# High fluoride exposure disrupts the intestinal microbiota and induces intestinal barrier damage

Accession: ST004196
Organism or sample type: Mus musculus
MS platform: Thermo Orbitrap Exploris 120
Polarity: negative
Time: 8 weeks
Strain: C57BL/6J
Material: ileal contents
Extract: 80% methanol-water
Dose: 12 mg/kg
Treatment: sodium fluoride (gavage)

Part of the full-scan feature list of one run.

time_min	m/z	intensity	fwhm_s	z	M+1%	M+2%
0.64	655.0541	8.5e5	4	-	-	-
0.64	176.0423	6.8e5	2	-	-	-
0.64	773.2085	6.7e5	2	-	-	-
0.64	544.1430	6.5e5	3	-	-	-
0.64	697.2039	6.0e5	3	-	-	-
0.64	257.0539	5.6e5	3	-	-	-
0.64	355.0873	5.4e5	2	-	-	-
0.64	602.0938	4.0e5	3	-	-	-
0.64	219.0980	3.9e5	3	-	-	-
0.64	197.0661	3.6e5	5	-	-	-
0.64	349.0895	2.7e6	3	-	-	-
0.64	679.2156	2.1e6	3	-	-	-
0.64	231.0449	1.8e6	3	-	-	-
0.64	189.0344	9.4e5	3	-	-	-
0.64	321.0761	8.6e5	2	-	-	-
0.64	264.0718	8.3e5	3	-	-	-
0.64	351.0866	7.5e5	3	-	-	-
0.64	738.1684	6.4e5	2	-	-	-
0.64	941.2099	5.6e5	3	-	-	-
0.64	175.0469	5.5e5	4	-	-	-
0.64	392.0868	4.9e5	1	-	-	-
0.64	218.0259	4.5e5	3	-	-	-
0.64	777.1196	4.2e5	3	-	-	-
0.64	297.0818	3.5e5	2	-	-	-
0.64	707.2343	3.5e5	4	-	-	-
0.65	771.2400	2.9e6	3	1	30	-
0.65	319.0793	2.9e6	2	-	-	-
0.65	245.0427	2.9e6	3	-	-	-
0.65	832.2588	2.1e6	2	1	30	-
0.65	699.2185	1.6e6	3	1	22	-
0.65	728.1650	1.6e6	2	-	-	-
0.65	130.0619	1.4e6	2	-	-	-
0.65	166.0385	1.2e6	2	-	-	-
0.65	778.2718	9.6e5	3	-	-	-
0.65	247.0396	9.5e5	3	-	-	-
0.65	730.1606	8.4e5	3	-	-	-
0.65	867.1923	8.3e5	4	-	-	-
0.65	733.2153	8.2e5	3	-	-	-
0.65	613.0696	7.8e5	4	-	-	-
0.65	537.1658	6.7e5	3	-	-	-
0.65	200.9674	6.6e5	3	-	-	-
0.65	939.2116	5.8e5	4	-	-	-
0.65	719.2002	5.8e5	2	-	-	-
0.65	88.0402	5.6e5	4	-	-	-
0.65	669.2090	5.6e5	1	-	-	-
0.65	253.0492	5.4e5	5	-	-	-
0.65	957.2899	3.9e5	2	-	-	-
0.65	829.1982	3.6e5	2	-	-	-
0.65	78.2380	3.6e5	3	-	-	-
0.65	890.2177	3.5e5	3	-	-	-
0.65	132.8676	2.1e6	6	-	-	-
0.65	308.0980	1.7e6	3	-	-	-
0.65	327.0925	1.1e6	3	-	-	-
0.65	325.0298	1.0e6	2	-	-	-
0.65	542.0843	9.2e5	3	-	-	-
0.65	609.1871	7.9e5	2	-	-	-
0.65	615.0670	7.6e5	4	-	-	-
0.65	407.0950	6.0e5	4	-	-	-
0.65	280.1031	5.9e5	3	-	-	-
0.65	158.8464	5.8e5	9	-	-	-
0.65	722.1948	4.8e5	3	-	-	-
0.65	170.8328	4.5e5	5	-	-	-
0.65	623.2021	4.4e5	3	-	-	-
0.65	851.2426	4.2e5	1	-	-	-
0.65	194.0383	4.2e5	2	-	-	-
0.66	193.0130	1.7e6	2	-	-	-
0.66	928.2772	1.4e6	3	1	64	-
0.66	135.0296	1.3e6	3	-	-	-
0.66	293.0806	1.2e6	2	1	31	-
0.66	196.0723	9.5e5	2	-	-	-
0.66	197.0218	8.3e5	6	-	-	-
0.66	303.0481	7.2e5	3	-	-	-
0.66	317.0538	6.2e5	5	-	-	-
0.66	400.9447	5.9e5	3	-	-	-
0.66	933.2928	5.8e5	3	-	-	-
0.66	361.0897	5.6e5	5	-	-	-
0.66	203.0138	5.3e5	2	-	-	-
0.66	259.0124	5.2e5	3	-	-	-
0.66	230.0515	5.0e5	3	-	-	-
0.66	260.9793	3.9e5	7	-	-	-
0.66	237.0606	1.3e6	5	-	-	-
0.66	218.0664	1.3e6	4	-	-	-
0.66	124.9911	1.1e6	4	-	-	-
0.66	726.1188	1.0e6	3	-	-	-
0.66	618.1870	8.7e5	2	-	-	-
0.66	242.0513	7.4e5	10	-	-	-
0.66	202.0353	6.2e5	3	-	-	-
0.66	136.0071	5.4e5	3	-	-	-
0.66	740.2446	5.4e5	2	-	-	-
0.66	585.0843	5.4e5	2	-	-	-
0.66	371.1185	5.2e5	2	-	-	-
0.66	442.1194	4.8e5	2	-	-	-
0.66	537.1230	4.6e5	2	-	-	-
0.66	656.1697	4.5e5	2	-	-	-
0.66	375.0693	4.5e5	3	-	-	-
0.66	167.8364	4.1e5	2	-	-	-
0.66	444.1353	3.6e5	3	-	-	-
0.67	82.9718	1.8e6	6	-	-	-
0.67	134.8649	1.5e6	4	-	-	-
0.67	201.0167	1.2e6	4	-	-	-
0.67	258.0743	1.1e6	2	-	-	-
0.67	604.1724	1.0e6	2	-	-	-
0.67	136.8626	7.8e5	4	-	-	-
0.67	203.7986	7.5e5	6	-	-	-
0.67	708.2242	7.3e5	1	-	-	-
0.67	868.1910	5.1e5	4	-	-	-
0.67	199.0188	3.9e5	2	-	-	-
0.67	169.8336	3.7e5	4	-	-	-
0.67	866.1899	2.6e6	4	-	-	-
0.67	601.0908	1.7e6	4	-	-	-
0.67	824.1829	1.1e6	1	-	-	-
0.67	78.9187	6.8e5	6	-	-	-
0.67	158.0455	6.3e5	3	-	-	-
0.67	290.0987	6.3e5	3	-	-	-
0.67	583.0869	4.2e5	2	-	-	-
0.67	316.1142	3.8e5	2	-	-	-
0.67	317.1091	3.7e5	6	-	-	-
0.67	702.1532	3.5e5	3	-	-	-
0.67	305.0450	3.4e5	2	-	-	-
0.68	605.1936	1.9e6	2	1	25	-
0.68	320.0146	1.9e6	3	-	-	-
0.68	215.1033	1.2e6	2	-	-	-
0.68	459.1372	1.1e6	2	-	-	-
0.68	657.0518	8.4e5	4	-	-	-
0.68	152.0019	7.3e5	3	-	-	-
0.68	80.9167	7.2e5	6	-	-	-
0.68	525.1198	5.1e5	2	-	-	-
0.68	269.0757	4.1e5	3	-	-	-
0.68	782.2223	4.1e5	2	-	-	-
0.68	567.1598	3.8e5	2	-	-	-
0.68	471.1345	3.8e5	3	-	-	-
0.68	269.0537	3.5e5	2	-	-	-
0.68	207.8364	2.4e6	8	-	-	-
0.68	247.0930	2.0e6	2	-	-	-
0.68	263.0798	1.0e6	1	-	-	-
0.68	105.0191	9.8e5	1	-	-	-
0.68	200.0672	6.1e5	1	-	-	-
0.68	449.1052	6.0e5	2	-	-	-
0.68	322.0117	5.2e5	3	-	-	-
0.68	835.2820	5.2e5	7	-	-	-
0.68	923.1992	4.8e5	4	-	-	-
0.68	620.1717	4.6e5	2	-	-	-
0.68	363.1053	4.4e5	1	-	-	-
0.68	182.0568	3.6e5	3	-	-	-
0.69	260.0882	1.4e6	2	-	-	-
0.69	619.1715	4.8e5	1	-	-	-
0.69	389.1294	4.7e5	2	-	-	-
0.69	265.0769	3.8e5	1	-	-	-
0.69	201.0527	3.8e5	2	-	-	-
0.69	152.9954	3.7e5	6	-	-	-
0.69	283.0778	3.4e5	3	-	-	-
0.69	275.0878	2.1e6	2	1	13	-
0.69	671.1874	1.8e6	2	1	34	-
0.69	110.9755	1.7e6	8	-	-	-
0.69	333.0949	1.6e6	1	-	-	-
0.69	317.0639	1.4e6	3	-	-	-
0.69	185.0927	1.1e6	2	-	-	-
0.69	264.0560	1.1e6	1	-	-	-
0.69	603.1766	9.0e5	3	-	-	-
0.69	217.1188	8.6e5	2	-	-	-
0.69	286.0152	8.3e5	1	-	-	-
0.69	231.0982	6.8e5	1	-	-	-
0.69	166.0176	5.7e5	9	-	-	-
0.69	339.0937	5.6e5	1	-	-	-
0.69	171.0406	5.4e5	2	-	-	-
0.69	286.0506	5.3e5	1	-	-	-
0.69	335.0918	5.2e5	1	-	-	-
0.69	223.0456	5.1e5	5	-	-	-
0.69	482.1101	4.9e5	1	-	-	-
0.69	319.0606	4.7e5	3	-	-	-
0.69	376.1350	4.3e5	2	-	-	-
0.69	284.1246	3.6e5	2	-	-	-
0.70	207.0506	3.0e6	7	1	11	-
0.70	193.0713	2.9e6	1	-	-	-
0.70	250.0385	2.6e6	2	-	-	-
0.70	239.0436	2.5e6	1	-	-	-
0.70	173.0564	2.0e6	2	-	-	-
0.70	284.0536	2.0e6	1	-	-	-
0.70	242.0777	1.6e6	2	-	-	-
0.70	427.1082	1.6e6	2	1	23	-
0.70	248.0770	1.6e6	2	-	-	-
0.70	281.0536	1.5e6	1	-	-	-
0.70	337.0772	1.5e6	1	-	-	-
0.70	233.0773	1.3e6	2	-	-	-
0.70	266.0627	1.2e6	1	-	-	-
0.70	367.9965	1.1e6	1	-	-	-
0.70	187.1085	1.0e6	1	-	-	-
0.70	480.1131	9.4e5	2	-	-	-
0.70	292.0699	9.4e5	2	-	-	-
0.70	430.0844	9.3e5	1	-	-	-
0.70	172.0611	9.1e5	1	-	-	-
0.70	220.0822	8.6e5	2	-	-	-
0.70	311.0980	8.0e5	2	-	-	-
0.70	833.2401	7.9e5	1	1	23	-
0.70	228.0623	7.8e5	2	-	-	-
0.70	241.0405	7.6e5	1	-	-	-
0.70	204.0509	7.0e5	2	-	-	-
0.70	245.1139	6.7e5	2	-	-	-
0.70	321.0821	6.3e5	1	-	-	-
0.70	272.0537	6.2e5	2	-	-	-
0.70	329.1092	6.1e5	1	-	-	-
0.70	581.1484	6.0e5	2	-	-	-
0.70	259.0585	5.8e5	2	-	-	-
0.70	304.1144	5.8e5	1	-	-	-
0.70	144.0299	5.7e5	1	-	-	-
0.70	322.1140	5.6e5	2	-	-	-
0.70	192.0334	5.5e5	1	-	-	-
0.70	229.0826	5.3e5	1	-	-	-
0.70	221.0298	5.1e5	1	-	-	-
0.70	298.0693	5.1e5	1	-	-	-
0.70	271.0057	4.9e5	1	-	-	-
0.70	582.1215	4.7e5	1	-	-	-
0.70	221.0661	4.7e5	2	-	-	-
0.70	330.1300	4.7e5	1	-	-	-
0.70	261.0725	4.6e5	3	-	-	-
0.70	383.1181	4.4e5	1	-	-	-
0.70	205.0349	4.3e5	2	-	-	-
0.70	276.0744	4.3e5	1	-	-	-
0.70	242.1141	4.2e5	2	-	-	-
0.70	326.1085	4.2e5	2	-	-	-
0.70	382.1347	4.1e5	2	-	-	-
0.70	523.1500	3.9e5	1	-	-	-
0.70	373.1347	3.8e5	3	-	-	-
0.70	168.0177	3.6e5	1	-	-	-
0.70	721.2503	3.4e5	1	-	-	-
0.70	164.8357	2.4e6	9	-	-	-
0.70	206.0489	2.3e6	2	-	-	-
0.70	290.0876	2.1e6	2	1	12	-
0.70	204.0874	1.8e6	2	-	-	-
0.70	224.9792	1.3e6	2	-	-	-
0.70	275.0701	1.2e6	2	-	-	-
0.70	185.0563	1.2e6	3	-	-	-
0.70	390.1145	1.2e6	1	-	-	-
0.70	215.0668	1.1e6	2	-	-	-
0.70	411.0898	1.1e6	1	-	-	-
0.70	295.1029	9.9e5	2	-	-	-
0.70	187.0721	8.8e5	2	-	-	-
0.70	191.0193	7.7e5	4	-	-	-
0.70	272.0881	7.3e5	2	-	-	-
0.70	188.0561	7.0e5	2	-	-	-
0.70	441.0910	7.0e5	1	-	-	-
0.70	163.0608	6.1e5	1	-	-	-
0.70	116.0714	6.1e5	3	-	-	-
0.70	332.1094	6.1e5	1	-	-	-
0.70	262.0927	5.8e5	2	-	-	-
0.70	419.0945	5.4e5	2	-	-	-
0.70	303.0841	5.1e5	1	-	-	-
0.70	325.1135	5.0e5	1	-	-	-
0.70	190.0716	5.0e5	3	-	-	-
0.70	355.0442	4.9e5	2	-	-	-
0.70	311.0469	4.8e5	1	-	-	-
0.70	314.1000	4.8e5	2	-	-	-
0.70	322.9877	4.2e5	1	-	-	-
0.70	429.1243	3.7e5	1	-	-	-
0.70	244.1297	3.7e5	1	-	-	-
0.70	301.0204	3.7e5	1	-	-	-
0.70	196.0281	3.6e5	4	-	-	-
0.70	176.0560	3.5e5	1	-	-	-
0.71	251.0777	1.0e6	6	-	-	-
0.71	226.9763	5.1e5	2	-	-	-
0.71	324.9856	4.2e5	2	-	-	-
0.71	197.8196	4.4e5	3	-	-	-
0.72	657.0517	8.4e5	5	-	-	-
0.72	297.9804	5.8e5	2	-	-	-
0.72	253.9986	3.9e5	2	-	-	-
0.73	238.0247	1.5e6	2	-	-	-
0.73	180.0662	1.0e6	3	-	-	-
0.73	257.9273	9.6e5	7	-	-	-
0.73	279.9091	8.0e5	4	-	-	-
0.73	295.9831	7.7e5	2	-	-	-
0.73	252.0179	5.0e5	8	-	-	-
0.73	240.0221	5.0e5	2	-	-	-
0.73	259.9240	3.4e5	8	-	-	-
0.73	221.9508	2.3e6	7	-	-	-
0.73	96.9219	6.7e5	4	-	-	-
0.73	287.0544	6.4e5	4	-	-	-
0.73	152.8834	5.1e5	3	-	-	-
0.73	404.1035	4.8e5	9	-	-	-
0.73	819.1045	4.4e5	4	1	40	-
0.73	418.1196	4.2e5	6	-	-	-
0.73	148.0434	4.0e5	6	-	-	-
0.74	246.9773	1.3e6	9	-	-	-
0.74	108.9017	3.7e5	7	-	-	-
0.74	150.8864	3.7e5	3	-	-	-
0.75	119.9467	8.3e5	4	-	-	-
0.75	146.9656	4.7e5	4	-	-	-
0.75	205.8392	2.1e6	8	-	-	-
0.75	209.8334	7.9e5	8	-	-	-
0.75	257.0774	4.5e5	4	-	-	-
0.75	225.9860	3.5e5	5	-	-	-
0.76	728.2084	6.5e5	5	1	36	-
0.76	203.0201	5.2e5	8	-	-	-
0.76	817.1065	4.0e5	7	-	-	-
0.76	102.9566	1.7e6	9	-	-	-
0.76	187.8606	1.5e6	4	-	-	-
0.76	189.8576	9.7e5	4	-	-	-
0.76	288.8763	4.4e5	2	-	-	-
0.76	624.1152	4.0e5	5	-	-	-
0.76	290.8732	3.8e5	2	-	-	-
0.76	248.0534	3.4e5	6	-	-	-
0.77	104.9536	5.9e5	9	-	-	-
0.77	566.1563	1.3e6	9	1	24	-
0.77	769.1774	1.1e6	7	1	28	-
0.77	609.1223	5.6e5	8	-	-	-
0.78	128.0350	2.1e6	5	-	-	-
0.78	227.0668	5.3e5	8	-	-	-
0.78	185.9935	3.9e5	4	-	-	-
0.78	290.0623	6.5e5	6	-	-	-
0.79	213.8888	5.5e5	7	-	-	-
0.79	329.0111	1.1e6	12	-	-	-
0.79	273.0722	1.0e6	8	-	-	-
0.79	160.0611	5.3e5	4	-	-	-
0.79	771.1748	3.9e5	6	1	35	-
0.80	607.1248	1.6e6	8	1	23	-
0.80	146.9827	7.1e5	4	-	-	-
0.80	271.1029	7.1e5	3	-	-	-
0.80	157.0114	6.2e5	4	-	-	-
0.80	269.0872	1.8e6	4	1	10	-
0.80	75.0086	1.7e6	11	-	-	-
0.80	593.1924	1.2e6	4	1	24	-
0.80	317.0984	4.7e5	4	-	-	-
0.81	421.0272	1.3e6	8	1	12	-
0.81	755.2460	4.9e5	4	-	-	-
0.81	402.1325	4.1e5	10	-	-	-
0.82	617.1536	1.6e6	10	-	-	-
0.82	779.2056	7.7e5	7	1	33	12
0.83	387.1133	2.3e6	11	1	16	-
0.84	112.9854	2.3e6	11	-	-	-
0.84	639.6816	4.2e5	8	2	53	-
0.87	180.8992	4.2e5	9	-	-	-
0.87	215.8680	3.5e5	6	-	-	-
0.88	199.8045	2.5e6	6	1	3	21
0.88	225.8968	3.8e5	7	-	-	-
0.90	146.9383	5.2e5	6	-	-	-
0.90	224.0229	3.4e5	3	-	-	-
0.90	235.9256	1.1e6	7	1	7	-
0.90	207.9307	4.4e5	7	-	-	-
0.91	190.9280	1.1e6	7	-	-	-
0.92	183.8479	6.8e5	4	-	-	-
0.92	254.9810	1.4e6	4	-	-	-
0.92	607.1713	5.6e5	2	1	27	-
0.92	185.8449	4.7e5	3	-	-	-
0.93	503.1604	8.5e5	12	-	-	-
0.93	288.0830	2.1e6	2	1	13	-
0.93	278.0543	1.3e6	2	1	10	31
0.94	203.0669	2.6e6	2	1	7	-
0.94	75.0086	1.9e6	11	-	-	-
0.94	262.0014	1.4e6	2	1	7	-
0.94	519.1563	8.8e5	2	-	-	-
0.94	150.0418	7.2e5	1	-	-	-
0.94	251.9726	4.7e5	2	-	-	-
0.94	217.0825	2.0e6	2	1	11	-
0.94	236.0772	9.6e5	2	-	-	-
0.94	126.9526	9.4e5	4	-	-	-
0.94	248.0229	4.2e5	2	-	-	-
0.95	593.1926	1.5e6	2	1	22	-
0.95	605.1920	9.1e5	2	1	28	-
0.95	665.2127	8.9e5	3	1	28	-
0.95	271.0314	7.1e5	1	-	-	-
0.95	295.0598	5.4e5	2	-	-	-
0.95	262.0246	4.6e5	2	-	-	-
0.95	252.0178	3.8e5	2	-	-	-
0.95	79.0250	3.8e5	1	-	-	-
0.95	157.0114	3.6e5	3	-	-	-
0.95	188.0560	2.6e6	2	1	7	-
0.95	347.0722	2.2e6	2	1	15	-
0.95	873.2714	1.8e6	2	1	37	11
0.95	755.2451	1.5e6	1	1	35	-
0.95	833.2413	1.4e6	1	1	35	-
0.95	337.0776	1.4e6	1	1	22	-
0.95	215.0669	1.4e6	2	-	-	-
0.95	272.0882	1.1e6	2	-	-	-
0.95	301.9970	1.1e6	2	1	14	-
0.95	269.0872	1.0e6	3	1	16	-
0.95	261.0721	9.3e5	1	-	-	-
0.95	332.1092	9.0e5	2	-	-	-
0.95	122.0245	8.8e5	2	-	-	-
0.95	316.1142	8.4e5	2	-	-	-
0.95	271.9901	8.3e5	2	-	-	-
0.95	671.1884	8.0e5	2	1	37	-
0.95	221.0120	7.7e5	2	-	-	-
0.95	187.0720	7.4e5	2	-	-	-
0.95	201.0375	7.1e5	2	-	-	-
0.95	374.0764	7.0e5	1	-	-	-
0.95	371.0215	7.0e5	2	1	34	-
0.95	163.0608	6.9e5	1	-	-	-
0.95	271.0059	6.2e5	1	-	-	-
0.95	299.0007	6.1e5	1	-	-	-
0.95	219.0506	5.5e5	2	-	-	-
0.95	603.1765	5.2e5	2	-	-	-
0.95	209.0121	5.2e5	2	-	-	-
0.95	187.1083	5.0e5	2	-	-	-
0.95	168.0178	4.9e5	2	-	-	-
0.95	329.1094	4.7e5	2	-	-	-
0.95	208.0282	4.6e5	1	-	-	-
0.95	626.1022	4.5e5	2	-	-	-
0.95	259.0567	4.4e5	2	-	-	-
0.95	863.2409	4.1e5	2	-	-	-
0.95	619.1722	4.1e5	1	-	-	-
0.95	827.2648	4.0e5	2	-	-	-
